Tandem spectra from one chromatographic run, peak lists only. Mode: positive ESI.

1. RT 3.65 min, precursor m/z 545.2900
strong (>30%): 542.277 542.779 545.288
medium (5-30%): 120.080 129.101 133.085 349.186 520.260 543.280
weak (<5%): 89.060

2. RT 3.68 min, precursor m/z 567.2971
strong (>30%): 564.290 567.298
medium (5-30%): 111.044 177.111 564.793 565.289
weak (<5%): 120.083 133.083 199.101 542.276

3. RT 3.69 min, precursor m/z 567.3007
strong (>30%): 564.289 567.300
medium (5-30%): 133.087 564.791 565.292
weak (<5%): 89.058 120.078 305.160 542.278 565.800

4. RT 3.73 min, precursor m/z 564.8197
strong (>30%): 89.059 111.045 120.078 133.085 155.066 177.114 201.119 305.160 437.241 542.271

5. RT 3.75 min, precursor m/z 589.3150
strong (>30%): 586.303 589.312
medium (5-30%): 586.803 587.306
weak (<5%): 89.062 133.084 349.190 393.208 437.236 564.288

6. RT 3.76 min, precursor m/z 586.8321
strong (>30%): 89.059 133.083 229.118 243.127 251.080 305.158 349.175 393.215 437.238 558.016

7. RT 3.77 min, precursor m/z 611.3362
strong (>30%): 611.328
medium (5-30%): 345.182 470.266 471.267 486.262 608.316 608.818 609.323
weak (<5%): 344.172 346.183

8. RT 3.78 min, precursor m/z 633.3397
strong (>30%): 630.330 633.339
medium (5-30%): 343.169 630.832 631.326
weak (<5%): 133.082 393.212 437.234 481.266 631.831

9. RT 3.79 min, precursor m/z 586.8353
strong (>30%): 89.060 133.086 155.068 558.014
medium (5-30%): 137.057 287.151

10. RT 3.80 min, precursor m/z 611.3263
strong (>30%): 611.326
medium (5-30%): 345.183 608.316 608.818 609.321
weak (<5%): 133.085 437.234 470.264 486.260 586.297

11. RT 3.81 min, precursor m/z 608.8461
strong (>30%): 89.060 133.084 177.111 343.167 345.182 349.185 393.212 437.231 470.269 486.261

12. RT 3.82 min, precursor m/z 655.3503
strong (>30%): 655.350
medium (5-30%): 89.060 652.340 652.839 653.345
weak (<5%): 195.121 305.157 437.238 481.266 653.845

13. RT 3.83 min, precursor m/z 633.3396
strong (>30%): 633.338
medium (5-30%): 133.085 343.164 344.172 630.330 630.829 631.334
weak (<5%): 437.232 469.254 631.839

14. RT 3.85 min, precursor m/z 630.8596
strong (>30%): 89.059 133.085 177.109 195.122 349.185 393.212 437.233 481.264 608.310
medium (5-30%): 333.060

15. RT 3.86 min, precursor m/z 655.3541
strong (>30%): 655.352
medium (5-30%): 652.344 652.844 653.347
weak (<5%): 89.060 261.131 393.208 437.237 630.333 653.849

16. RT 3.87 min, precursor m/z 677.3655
strong (>30%): 674.353 677.365
medium (5-30%): 133.084 437.239 674.859 675.364 675.856
weak (<5%): 89.059 131.069 305.154

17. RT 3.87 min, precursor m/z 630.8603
strong (>30%): 89.059 133.085 177.110 481.269
medium (5-30%): 131.070 155.066 244.118 287.147 393.210 437.234

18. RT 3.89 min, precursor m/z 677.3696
strong (>30%): 677.365
medium (5-30%): 133.084 674.357 674.857 675.359
weak (<5%): 305.158 349.183 437.228 481.259 675.866

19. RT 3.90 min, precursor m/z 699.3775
strong (>30%): 699.380
medium (5-30%): 481.266 696.372 696.866 697.368
weak (<5%): 133.087 188.103 437.238 622.019 674.362

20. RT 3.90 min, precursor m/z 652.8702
strong (>30%): 89.059 111.047 133.085 261.130
medium (5-30%): 177.115 180.107 227.176 331.173 437.234 481.266

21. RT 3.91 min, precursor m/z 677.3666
strong (>30%): 677.364
medium (5-30%): 133.084 674.356 674.858 675.358
weak (<5%): 177.111 393.210 437.237 481.265 675.853

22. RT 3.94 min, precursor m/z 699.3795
strong (>30%): 699.377
medium (5-30%): 696.368 696.873 697.371
weak (<5%): 89.061 133.084 177.109 349.186 481.266 697.879

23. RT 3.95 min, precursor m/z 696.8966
strong (>30%): 89.061 133.086 177.113 349.182 393.211 437.242 481.262 525.280 674.361 695.284

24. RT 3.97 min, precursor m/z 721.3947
strong (>30%): 721.391
medium (5-30%): 133.087 481.263 718.383 718.879 719.382
weak (<5%): 437.229 473.213 569.317 719.884

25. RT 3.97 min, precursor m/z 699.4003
strong (>30%): 133.086 481.273 696.365 696.869 697.369
medium (5-30%): 89.060 243.121 287.148 331.179 437.240

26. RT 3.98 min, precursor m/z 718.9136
strong (>30%): 89.059 133.084 175.094 437.236 481.267 525.290
medium (5-30%): 173.081 177.115 305.152

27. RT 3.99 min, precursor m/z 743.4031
strong (>30%): 743.403
medium (5-30%): 89.060 133.086 740.397 740.896 741.397
weak (<5%): 177.111 305.153 437.235 741.891

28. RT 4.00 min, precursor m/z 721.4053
strong (>30%): 89.061 133.085 177.112 718.382 718.882
medium (5-30%): 157.088 175.094 263.148 472.212 719.384

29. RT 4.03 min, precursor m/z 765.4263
strong (>30%): 765.417
medium (5-30%): 89.060 177.112 349.177 762.409 762.910 763.409
weak (<5%): 133.085 201.083

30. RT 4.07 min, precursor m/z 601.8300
strong (>30%): 229.154
medium (5-30%): 197.128 215.138 217.132 226.115 230.158 244.127 245.129 358.213 359.219

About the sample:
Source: Homo sapiens
MS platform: impact
Run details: clinical group: Crohn's disease; treatment: surgery (ileocolonic resection or colectomy); material: feces
Project: SEED Grants - IBD Fecal
MassIVE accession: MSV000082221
